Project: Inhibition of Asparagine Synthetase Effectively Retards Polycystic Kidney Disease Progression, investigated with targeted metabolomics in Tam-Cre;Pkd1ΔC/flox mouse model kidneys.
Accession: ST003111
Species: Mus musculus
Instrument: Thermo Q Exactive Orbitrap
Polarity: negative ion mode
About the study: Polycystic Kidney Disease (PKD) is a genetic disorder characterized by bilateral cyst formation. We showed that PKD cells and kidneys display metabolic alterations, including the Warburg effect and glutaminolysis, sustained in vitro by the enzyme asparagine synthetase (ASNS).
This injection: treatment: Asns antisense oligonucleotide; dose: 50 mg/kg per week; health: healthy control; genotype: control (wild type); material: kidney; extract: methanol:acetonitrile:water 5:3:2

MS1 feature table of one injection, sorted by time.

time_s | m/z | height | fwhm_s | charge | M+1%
109 | 329.191 | 2.0e5 | 1 | - | -
109 | 281.143 | 1.8e5 | 1 | - | -
109 | 519.149 | 1.7e5 | 1 | - | -
109 | 499.650 | 1.5e5 | 1 | - | -
109 | 699.218 | 1.0e5 | 1 | - | -
109 | 235.098 | 9.5e4 | 1 | - | -
109 | 188.072 | 7.3e4 | 1 | - | -
109 | 141.017 | 7.4e5 | 4 | - | -
109 | 506.834 | 4.5e5 | 1 | - | -
109 | 492.818 | 4.4e5 | 1 | - | -
109 | 301.166 | 4.4e5 | 1 | 1 | 16
109 | 115.076 | 2.6e5 | 2 | - | -
109 | 487.650 | 2.3e5 | 1 | 2 | 46
109 | 279.127 | 2.3e5 | 2 | - | -
109 | 157.069 | 1.4e5 | 4 | - | -
109 | 511.183 | 1.2e5 | 1 | - | -
109 | 285.126 | 1.2e5 | 1 | - | -
109 | 294.183 | 1.2e5 | 2 | - | -
109 | 256.086 | 1.2e5 | 1 | - | -
109 | 393.177 | 1.1e5 | 2 | - | -
109 | 379.161 | 9.1e4 | 2 | - | -
109 | 301.202 | 7.3e4 | 2 | - | -
110 | 486.825 | 5.6e5 | 1 | - | -
110 | 480.791 | 5.6e5 | 1 | - | -
110 | 500.840 | 5.0e5 | 1 | - | -
110 | 615.339 | 5.0e5 | 1 | 1 | 31
110 | 478.794 | 4.5e5 | 1 | - | -
110 | 185.118 | 3.8e5 | 4 | 1 | 15
110 | 371.207 | 3.7e5 | 1 | 1 | 24
110 | 505.813 | 3.3e5 | 1 | - | -
110 | 507.810 | 3.0e5 | 1 | - | -
110 | 482.789 | 2.5e5 | 1 | - | -
110 | 476.796 | 1.5e5 | 1 | - | -
110 | 209.085 | 1.3e5 | 1 | - | -
110 | 503.815 | 1.1e5 | 1 | - | -
110 | 512.657 | 1.0e5 | 2 | - | -
110 | 785.254 | 9.2e4 | 1 | - | -
110 | 364.180 | 8.6e4 | 2 | - | -
110 | 84.046 | 7.6e4 | 1 | - | -
110 | 500.657 | 3.7e5 | 1 | 2 | 39
110 | 235.137 | 2.9e5 | 1 | - | -
110 | 298.156 | 2.5e5 | 2 | - | -
110 | 291.164 | 2.3e5 | 4 | - | -
110 | 283.119 | 2.1e5 | 2 | - | -
110 | 365.034 | 2.1e5 | 1 | - | -
110 | 262.096 | 1.7e5 | 2 | - | -
110 | 380.051 | 1.7e5 | 3 | - | -
110 | 308.198 | 1.3e5 | 2 | - | -
110 | 329.124 | 1.3e5 | 2 | - | -
110 | 301.121 | 1.2e5 | 1 | - | -
110 | 93.001 | 1.1e5 | 5 | - | -
110 | 269.085 | 1.1e5 | 1 | - | -
110 | 355.029 | 1.0e5 | 4 | - | -
110 | 524.657 | 8.2e4 | 1 | - | -
110 | 411.239 | 8.1e4 | 3 | - | -
110 | 313.120 | 8.1e4 | 1 | - | -
110 | 247.137 | 7.1e4 | 2 | - | -
110 | 391.198 | 7.0e4 | 4 | - | -
110 | 431.229 | 5.4e5 | 2 | 1 | 23
110 | 335.060 | 4.9e5 | 1 | 1 | 19
110 | 187.134 | 4.7e5 | 2 | 1 | 11
110 | 537.665 | 4.1e5 | 1 | 2 | 50
110 | 175.080 | 2.5e5 | 4 | - | -
110 | 259.137 | 1.4e5 | 2 | - | -
110 | 434.991 | 8.8e4 | 4 | - | -
110 | 498.289 | 8.4e4 | 2 | - | -
110 | 425.254 | 8.1e4 | 2 | - | -
110 | 526.259 | 7.1e4 | 1 | - | -
110 | 81.046 | 6.3e4 | 1 | - | -
110 | 229.145 | 5.8e5 | 2 | 1 | 14
110 | 330.134 | 2.1e5 | 1 | 2 | 29
110 | 305.179 | 2.0e5 | 4 | - | -
110 | 331.140 | 1.7e5 | 3 | - | -
110 | 185.082 | 1.3e5 | 6 | - | -
110 | 346.169 | 1.3e5 | 1 | - | -
110 | 661.276 | 1.1e5 | 1 | - | -
110 | 271.137 | 9.4e4 | 1 | - | -
110 | 377.076 | 9.0e4 | 3 | - | -
110 | 416.980 | 8.8e4 | 4 | - | -
110 | 363.018 | 8.8e4 | 1 | - | -
110 | 145.051 | 6.6e4 | 7 | - | -
111 | 317.124 | 1.6e5 | 3 | - | -
111 | 489.238 | 1.3e5 | 1 | - | -
111 | 223.101 | 1.1e5 | 2 | - | -
111 | 241.108 | 9.6e4 | 4 | - | -
111 | 351.185 | 7.0e4 | 2 | - | -
111 | 127.001 | 6.0e5 | 16 | - | -
111 | 300.102 | 5.6e5 | 6 | - | -
111 | 344.154 | 5.3e5 | 1 | 1 | 27
111 | 321.211 | 3.8e5 | 3 | - | -
111 | 89.024 | 3.0e5 | 19 | - | -
111 | 377.022 | 2.0e5 | 3 | 1 | 18
111 | 87.009 | 1.7e5 | 8 | - | -
111 | 363.060 | 1.5e5 | 3 | - | -
111 | 362.970 | 1.5e5 | 1 | - | -
111 | 325.148 | 1.2e5 | 2 | - | -
111 | 415.234 | 1.2e5 | 2 | - | -
111 | 689.235 | 9.0e4 | 1 | - | -
111 | 214.073 | 8.5e4 | 1 | - | -
111 | 313.148 | 8.5e4 | 1 | - | -
